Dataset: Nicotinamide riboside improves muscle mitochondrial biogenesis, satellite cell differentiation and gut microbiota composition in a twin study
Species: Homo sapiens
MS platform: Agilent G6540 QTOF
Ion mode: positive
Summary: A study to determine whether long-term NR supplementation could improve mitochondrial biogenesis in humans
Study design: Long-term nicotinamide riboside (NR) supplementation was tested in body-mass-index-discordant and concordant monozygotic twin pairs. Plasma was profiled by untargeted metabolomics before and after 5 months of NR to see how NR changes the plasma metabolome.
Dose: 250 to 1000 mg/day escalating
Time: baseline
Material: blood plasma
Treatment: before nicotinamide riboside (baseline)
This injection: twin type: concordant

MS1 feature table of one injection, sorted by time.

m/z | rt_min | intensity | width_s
835.601 | 1.52 | 4.1e2 | 4
480.308 | 1.54 | 1.3e3 | 4
711.099 | 1.54 | 8.2e2 | 4
584.370 | 1.54 | 7.3e2 | 3
168.124 | 1.54 | 5.8e2 | 4
363.313 | 1.54 | 5.3e2 | 9
1206.431 | 1.54 | 5.2e2 | 3
337.143 | 1.54 | 5.1e2 | 6
136.049 | 1.54 | 5.0e2 | 9
175.001 | 1.54 | 5.0e2 | 5
532.438 | 1.54 | 4.7e2 | 6
515.413 | 1.54 | 4.0e2 | 16
632.180 | 1.54 | 3.9e2 | 4
262.249 | 1.54 | 3.9e2 | 7
286.104 | 1.55 | 1.7e3 | 4
181.083 | 1.55 | 1.4e3 | 3
154.062 | 1.55 | 1.4e3 | 4
159.027 | 1.55 | 1.2e3 | 3
273.085 | 1.55 | 1.1e3 | 2
615.487 | 1.55 | 7.6e2 | 35
351.330 | 1.55 | 6.4e2 | 10
813.010 | 1.55 | 5.9e2 | 5
199.180 | 1.55 | 5.6e2 | 5
257.222 | 1.55 | 5.2e2 | 7
151.096 | 1.56 | 2.5e3 | 9
584.262 | 1.56 | 1.6e3 | 6
466.329 | 1.56 | 8.5e2 | 6
316.321 | 1.56 | 7.4e2 | 35
300.179 | 1.56 | 7.3e2 | 4
365.344 | 1.56 | 6.2e2 | 6
630.184 | 1.56 | 4.7e2 | 3
586.456 | 1.56 | 4.5e2 | 7
243.210 | 1.56 | 4.5e2 | 4
985.626 | 1.56 | 4.4e2 | 3
139.123 | 1.57 | 1.4e3 | 53
144.080 | 1.57 | 1.3e3 | 4
384.351 | 1.57 | 1.3e3 | 8
935.608 | 1.57 | 1.2e3 | 2
118.065 | 1.57 | 1.1e3 | 2
506.265 | 1.57 | 1.1e3 | 3
301.118 | 1.57 | 1.1e3 | 5
299.140 | 1.57 | 8.7e2 | 11
262.253 | 1.57 | 5.6e2 | 6
583.252 | 1.57 | 5.4e2 | 9
288.221 | 1.57 | 4.9e2 | 4
746.559 | 1.57 | 4.7e2 | 12
710.204 | 1.57 | 4.2e2 | 7
616.482 | 1.57 | 3.9e2 | 6
146.060 | 1.58 | 1.8e3 | 3
244.190 | 1.58 | 1.3e3 | 7
664.454 | 1.58 | 1.3e3 | 10
143.074 | 1.58 | 1.2e3 | 2
538.386 | 1.58 | 7.0e2 | 4
378.324 | 1.58 | 6.9e2 | 4
475.282 | 1.58 | 6.4e2 | 4
213.196 | 1.58 | 6.1e2 | 6
162.127 | 1.58 | 5.5e2 | 27
391.284 | 1.58 | 5.4e2 | 9
784.979 | 1.58 | 5.4e2 | 4
170.060 | 1.58 | 5.2e2 | 2
196.048 | 1.58 | 4.3e2 | 2
340.353 | 1.58 | 4.0e2 | 4
214.180 | 1.58 | 3.9e2 | 6
372.347 | 1.58 | 3.9e2 | 4
469.392 | 1.59 | 9.6e2 | 6
381.340 | 1.59 | 7.3e2 | 8
454.380 | 1.59 | 5.0e2 | 4
363.308 | 1.59 | 4.9e2 | 3
283.177 | 1.59 | 4.7e2 | 9
319.283 | 1.59 | 4.4e2 | 6
347.236 | 1.59 | 4.4e2 | 3
396.355 | 1.59 | 4.1e2 | 5
242.222 | 1.60 | 6.4e2 | 29
464.282 | 1.60 | 5.5e2 | 2
688.516 | 1.60 | 4.9e2 | 12
409.371 | 1.61 | 7.6e2 | 10
302.199 | 1.61 | 6.6e2 | 5
237.231 | 1.61 | 5.1e2 | 11
359.127 | 1.61 | 4.3e2 | 8
601.469 | 1.61 | 4.3e2 | 20
294.255 | 1.61 | 4.2e2 | 5
540.367 | 1.62 | 1.1e3 | 5
199.130 | 1.62 | 6.0e2 | 4
452.314 | 1.62 | 5.9e2 | 4
585.227 | 1.62 | 5.4e2 | 6
148.112 | 1.62 | 5.4e2 | 7
385.347 | 1.62 | 5.1e2 | 7
332.245 | 1.62 | 4.2e2 | 3
370.208 | 1.64 | 1.4e3 | 3
703.571 | 1.64 | 9.5e2 | 8
466.292 | 1.64 | 8.7e2 | 3
678.323 | 1.64 | 7.0e2 | 4
371.168 | 1.64 | 6.8e2 | 3
295.105 | 1.64 | 6.6e2 | 3
481.313 | 1.64 | 5.1e2 | 2
112.050 | 1.65 | 2.5e3 | 4
301.189 | 1.65 | 1.7e3 | 4
454.331 | 1.65 | 8.5e2 | 5
156.113 | 1.66 | 5.6e2 | 11
168.124 | 1.66 | 4.0e2 | 4
227.172 | 1.67 | 1.1e3 | 4
679.510 | 1.68 | 4.1e2 | 13
466.329 | 1.69 | 2.0e3 | 4
322.280 | 1.69 | 6.2e2 | 5
325.201 | 1.69 | 5.0e2 | 4
488.310 | 1.69 | 4.4e2 | 3
208.170 | 1.69 | 3.9e2 | 9
497.424 | 1.70 | 1.0e3 | 25
312.326 | 1.70 | 1.0e3 | 49
358.092 | 1.70 | 6.6e2 | 18
210.161 | 1.70 | 5.0e2 | 10
131.162 | 1.70 | 4.0e2 | 5
777.692 | 1.71 | 8.8e2 | 4
285.299 | 1.71 | 7.5e2 | 15
111.055 | 1.71 | 4.5e2 | 11
195.147 | 1.71 | 4.2e2 | 8
464.314 | 1.72 | 1.3e3 | 4
154.072 | 1.72 | 9.2e2 | 6
173.080 | 1.72 | 8.7e2 | 4
243.206 | 1.72 | 6.8e2 | 4
130.098 | 1.72 | 5.8e2 | 4
703.562 | 1.72 | 4.8e2 | 6
372.275 | 1.72 | 4.1e2 | 5
710.208 | 1.72 | 4.0e2 | 10
267.132 | 1.73 | 1.7e3 | 3
346.223 | 1.73 | 8.6e2 | 4
440.278 | 1.73 | 6.2e2 | 4
319.287 | 1.73 | 4.7e2 | 4
359.122 | 1.73 | 4.4e2 | 7
548.275 | 1.74 | 1.6e3 | 5
150.127 | 1.74 | 5.1e2 | 5
665.460 | 1.74 | 4.7e2 | 31
344.225 | 1.74 | 3.9e2 | 7
145.985 | 1.75 | 6.7e2 | 12
312.155 | 1.75 | 6.7e2 | 7
234.222 | 1.75 | 5.8e2 | 17
132.065 | 1.75 | 4.7e2 | 4
346.132 | 1.75 | 4.3e2 | 18
139.051 | 1.75 | 4.0e2 | 4
524.275 | 1.76 | 8.6e2 | 4
209.165 | 1.76 | 6.0e2 | 3
257.221 | 1.76 | 5.2e2 | 6
226.182 | 1.77 | 9.0e2 | 25
534.316 | 1.77 | 7.2e2 | 6
428.382 | 1.77 | 5.9e2 | 17
169.134 | 1.77 | 5.5e2 | 5
129.102 | 1.78 | 2.0e3 | 4
504.305 | 1.78 | 1.2e3 | 5
229.196 | 1.78 | 7.9e2 | 10
195.185 | 1.78 | 6.5e2 | 6
454.374 | 1.78 | 5.2e2 | 19
171.150 | 1.78 | 4.7e2 | 18
438.298 | 1.79 | 2.2e3 | 4
482.325 | 1.79 | 2.1e3 | 4
460.282 | 1.79 | 8.5e2 | 6
365.343 | 1.79 | 6.0e2 | 15
251.185 | 1.79 | 5.3e2 | 5
408.330 | 1.79 | 4.3e2 | 9
101.107 | 1.79 | 4.1e2 | 3
157.133 | 1.80 | 8.1e2 | 12
221.091 | 1.80 | 5.9e2 | 6
562.350 | 1.80 | 4.9e2 | 4
462.262 | 1.80 | 4.3e2 | 8
336.316 | 1.81 | 1.1e3 | 37
282.279 | 1.81 | 6.7e2 | 50
199.180 | 1.81 | 4.7e2 | 13
708.501 | 1.81 | 4.7e2 | 4
498.399 | 1.81 | 4.2e2 | 10
480.308 | 1.82 | 2.2e3 | 4
302.196 | 1.82 | 1.4e3 | 5
266.113 | 1.82 | 1.3e3 | 4
500.276 | 1.82 | 1.3e3 | 8
363.311 | 1.82 | 6.2e2 | 16
483.327 | 1.82 | 6.0e2 | 6
264.127 | 1.82 | 4.9e2 | 3
230.138 | 1.83 | 7.0e2 | 5
300.144 | 1.83 | 5.6e2 | 5
213.196 | 1.83 | 4.5e2 | 8
115.086 | 1.83 | 4.1e2 | 5
226.083 | 1.84 | 2.5e3 | 3
279.170 | 1.84 | 9.8e2 | 4
237.233 | 1.84 | 6.8e2 | 9
59.060 | 1.84 | 5.7e2 | 4
307.129 | 1.84 | 5.4e2 | 11
810.601 | 1.84 | 3.8e2 | 4
364.341 | 1.85 | 1.6e3 | 73
186.077 | 1.85 | 6.3e2 | 4
127.123 | 1.85 | 5.5e2 | 2
703.570 | 1.85 | 4.5e2 | 23
145.134 | 1.86 | 2.0e3 | 4
378.325 | 1.86 | 6.4e2 | 9
213.147 | 1.86 | 5.7e2 | 6
585.476 | 1.86 | 5.2e2 | 57
214.183 | 1.86 | 4.7e2 | 20
300.202 | 1.86 | 4.5e2 | 13
385.345 | 1.86 | 4.3e2 | 5
785.582 | 1.86 | 4.0e2 | 6
157.170 | 1.87 | 4.3e2 | 5
244.191 | 1.88 | 1.3e3 | 21
344.210 | 1.88 | 8.8e2 | 5
260.070 | 1.88 | 6.7e2 | 3
180.087 | 1.88 | 6.4e2 | 6
440.387 | 1.88 | 4.7e2 | 12
228.196 | 1.89 | 2.6e3 | 95
287.172 | 1.89 | 1.7e3 | 4
647.378 | 1.89 | 7.9e2 | 3
281.090 | 1.89 | 7.8e2 | 4
168.123 | 1.89 | 7.4e2 | 9
538.539 | 1.89 | 5.2e2 | 20
422.348 | 1.89 | 4.9e2 | 12
319.282 | 1.89 | 4.7e2 | 8
539.356 | 1.89 | 4.4e2 | 9
633.364 | 1.89 | 4.2e2 | 4
123.055 | 1.89 | 3.9e2 | 6
100.050 | 1.90 | 9.6e2 | 2
130.050 | 1.90 | 7.9e2 | 4
139.050 | 1.90 | 6.1e2 | 10
272.234 | 1.90 | 5.4e2 | 12
562.352 | 1.90 | 5.4e2 | 2
601.471 | 1.90 | 4.3e2 | 21
396.357 | 1.90 | 4.0e2 | 11
199.083 | 1.91 | 2.0e3 | 4
476.277 | 1.91 | 1.0e3 | 6
226.162 | 1.91 | 9.5e2 | 6
181.072 | 1.91 | 8.4e2 | 4
476.272 | 1.92 | 1.1e3 | 4
122.054 | 1.92 | 1.1e3 | 12
337.143 | 1.92 | 1.0e3 | 35
359.124 | 1.92 | 7.8e2 | 7
658.355 | 1.92 | 7.1e2 | 4
644.496 | 1.92 | 6.0e2 | 21
542.430 | 1.92 | 5.3e2 | 4
680.343 | 1.92 | 5.1e2 | 9
136.050 | 1.92 | 4.6e2 | 11
288.223 | 1.92 | 4.3e2 | 9
626.302 | 1.93 | 1.7e3 | 4
384.347 | 1.93 | 1.5e3 | 95
143.154 | 1.93 | 1.0e3 | 6
199.129 | 1.93 | 8.3e2 | 29
544.342 | 1.93 | 7.1e2 | 7
299.139 | 1.94 | 1.7e3 | 5
551.211 | 1.94 | 1.0e3 | 4
142.097 | 1.94 | 5.6e2 | 31
251.188 | 1.94 | 4.7e2 | 4
352.325 | 1.94 | 4.5e2 | 10
157.167 | 1.94 | 4.2e2 | 6
175.080 | 1.95 | 1.8e3 | 4
239.149 | 1.95 | 1.0e3 | 38
112.040 | 1.95 | 7.7e2 | 6
398.376 | 1.95 | 4.6e2 | 12
358.091 | 1.96 | 5.7e2 | 11
237.231 | 1.96 | 4.5e2 | 4
251.154 | 1.96 | 4.3e2 | 11
1073.561 | 1.97 | 1.1e3 | 4
538.351 | 1.97 | 9.8e2 | 10
570.257 | 1.97 | 9.5e2 | 6
546.258 | 1.97 | 8.9e2 | 7
761.588 | 1.97 | 4.9e2 | 12
210.159 | 1.97 | 3.9e2 | 3
564.248 | 1.98 | 1.5e3 | 5
313.154 | 1.98 | 8.8e2 | 4
615.181 | 1.98 | 6.7e2 | 4
193.142 | 1.98 | 5.7e2 | 24
223.216 | 1.98 | 5.5e2 | 11
230.174 | 1.98 | 5.1e2 | 10
625.209 | 1.98 | 5.0e2 | 4
180.103 | 1.98 | 4.6e2 | 3
213.195 | 1.98 | 4.3e2 | 7
290.282 | 1.98 | 3.8e2 | 8
1049.565 | 1.99 | 7.0e2 | 4
453.402 | 1.99 | 6.2e2 | 4
708.501 | 1.99 | 5.3e2 | 9
139.048 | 1.99 | 4.8e2 | 6
385.351 | 1.99 | 4.8e2 | 34
256.119 | 1.99 | 4.2e2 | 4
462.320 | 1.99 | 4.2e2 | 18
283.173 | 1.99 | 3.9e2 | 20
468.389 | 2.00 | 2.4e3 | 101
1027.578 | 2.00 | 1.6e3 | 3
206.191 | 2.00 | 6.6e2 | 5
532.439 | 2.00 | 4.0e2 | 22
810.604 | 2.00 | 3.9e2 | 5
601.265 | 2.01 | 1.8e3 | 7
203.064 | 2.01 | 8.7e2 | 30
351.329 | 2.01 | 6.9e2 | 32
1003.577 | 2.01 | 6.5e2 | 4
195.147 | 2.01 | 5.4e2 | 11
386.124 | 2.01 | 5.0e2 | 12
334.134 | 2.01 | 4.0e2 | 7
276.196 | 2.02 | 1.3e3 | 30
540.248 | 2.02 | 1.0e3 | 5
428.337 | 2.02 | 9.8e2 | 35
658.361 | 2.02 | 6.1e2 | 6
174.126 | 2.02 | 5.0e2 | 12
440.378 | 2.02 | 4.6e2 | 6
209.163 | 2.02 | 4.0e2 | 15
287.172 | 2.03 | 8.0e2 | 3
515.413 | 2.03 | 4.7e2 | 14
408.331 | 2.03 | 3.9e2 | 7
534.316 | 2.04 | 2.2e3 | 6
983.607 | 2.04 | 7.5e2 | 4
520.281 | 2.04 | 5.0e2 | 4
156.113 | 2.04 | 4.9e2 | 6
288.180 | 2.04 | 4.7e2 | 6
180.101 | 2.05 | 5.5e2 | 3
372.272 | 2.05 | 4.2e2 | 9
312.159 | 2.06 | 5.5e2 | 6
981.588 | 2.06 | 4.3e2 | 5
522.257 | 2.07 | 2.5e3 | 4
505.309 | 2.07 | 1.1e3 | 7
296.160 | 2.07 | 5.9e2 | 5
243.208 | 2.07 | 5.0e2 | 27
961.628 | 2.07 | 3.9e2 | 2
169.132 | 2.07 | 3.9e2 | 7
84.044 | 2.09 | 6.1e2 | 5
257.223 | 2.09 | 5.7e2 | 23
129.066 | 2.09 | 5.4e2 | 5
248.092 | 2.10 | 2.0e3 | 4
378.177 | 2.10 | 1.7e3 | 4
301.137 | 2.10 | 9.3e2 | 4
136.074 | 2.10 | 6.6e2 | 2
262.253 | 2.10 | 6.2e2 | 10
538.539 | 2.10 | 6.0e2 | 16
518.264 | 2.10 | 4.8e2 | 5
396.361 | 2.10 | 3.9e2 | 7
224.129 | 2.10 | 3.9e2 | 12
247.108 | 2.11 | 9.9e2 | 5
513.419 | 2.11 | 8.8e2 | 45
147.077 | 2.11 | 7.2e2 | 4
112.050 | 2.11 | 6.0e2 | 4
150.127 | 2.11 | 4.9e2 | 32
354.339 | 2.11 | 4.4e2 | 6
584.259 | 2.11 | 4.3e2 | 4
498.397 | 2.11 | 4.2e2 | 8
422.346 | 2.11 | 4.2e2 | 16
664.457 | 2.12 | 1.2e3 | 103
119.089 | 2.12 | 6.0e2 | 13
213.142 | 2.12 | 5.6e2 | 19
289.291 | 2.12 | 5.1e2 | 5
126.066 | 2.13 | 1.4e3 | 3
468.306 | 2.13 | 9.0e2 | 5
563.246 | 2.13 | 8.6e2 | 4
346.130 | 2.13 | 4.0e2 | 6
274.164 | 2.14 | 1.5e3 | 3
656.311 | 2.14 | 6.1e2 | 3
195.184 | 2.14 | 4.9e2 | 9
585.475 | 2.14 | 4.8e2 | 26
155.117 | 2.14 | 4.6e2 | 17
544.336 | 2.14 | 4.0e2 | 9
679.508 | 2.15 | 6.0e2 | 5
567.181 | 2.15 | 4.8e2 | 3
484.407 | 2.15 | 4.2e2 | 9
298.115 | 2.16 | 2.6e3 | 4
515.323 | 2.16 | 9.1e2 | 4
955.580 | 2.16 | 8.3e2 | 3
166.073 | 2.16 | 6.7e2 | 3
565.567 | 2.16 | 6.6e2 | 12
977.557 | 2.16 | 6.5e2 | 4
923.013 | 2.16 | 6.1e2 | 62
364.308 | 2.16 | 4.4e2 | 4
105.954 | 2.17 | 1.6e3 | 103
333.144 | 2.17 | 1.5e3 | 5
516.248 | 2.17 | 8.9e2 | 4
168.122 | 2.17 | 7.8e2 | 6
357.687 | 2.17 | 7.0e2 | 5
334.142 | 2.17 | 4.1e2 | 7
136.051 | 2.17 | 3.9e2 | 12
697.338 | 2.18 | 1.8e3 | 5
358.189 | 2.18 | 5.8e2 | 4
256.174 | 2.18 | 5.6e2 | 9
629.502 | 2.18 | 4.5e2 | 10
308.295 | 2.19 | 1.8e3 | 76
339.345 | 2.19 | 1.8e3 | 54
90.935 | 2.19 | 8.1e2 | 6
953.563 | 2.19 | 4.3e2 | 2
615.482 | 2.20 | 5.0e2 | 9
515.410 | 2.20 | 4.8e2 | 10
288.229 | 2.20 | 4.8e2 | 8
129.139 | 2.20 | 4.6e2 | 6
245.187 | 2.21 | 1.3e3 | 4
907.576 | 2.21 | 6.7e2 | 3
230.139 | 2.21 | 6.1e2 | 3
251.184 | 2.21 | 5.8e2 | 14
237.233 | 2.21 | 5.5e2 | 15
318.182 | 2.21 | 4.6e2 | 5
332.207 | 2.22 | 1.4e3 | 5
492.247 | 2.22 | 1.1e3 | 4
363.311 | 2.22 | 7.6e2 | 32
358.093 | 2.22 | 7.2e2 | 24
199.136 | 2.22 | 7.2e2 | 5
266.117 | 2.22 | 4.9e2 | 6
498.257 | 2.23 | 1.2e3 | 4
334.305 | 2.23 | 4.4e2 | 7
333.210 | 2.24 | 5.2e2 | 5
601.473 | 2.24 | 4.3e2 | 17
212.145 | 2.25 | 9.7e2 | 15
518.321 | 2.25 | 5.4e2 | 13
199.180 | 2.25 | 3.8e2 | 18
271.093 | 2.26 | 1.7e3 | 2
229.197 | 2.26 | 7.8e2 | 9
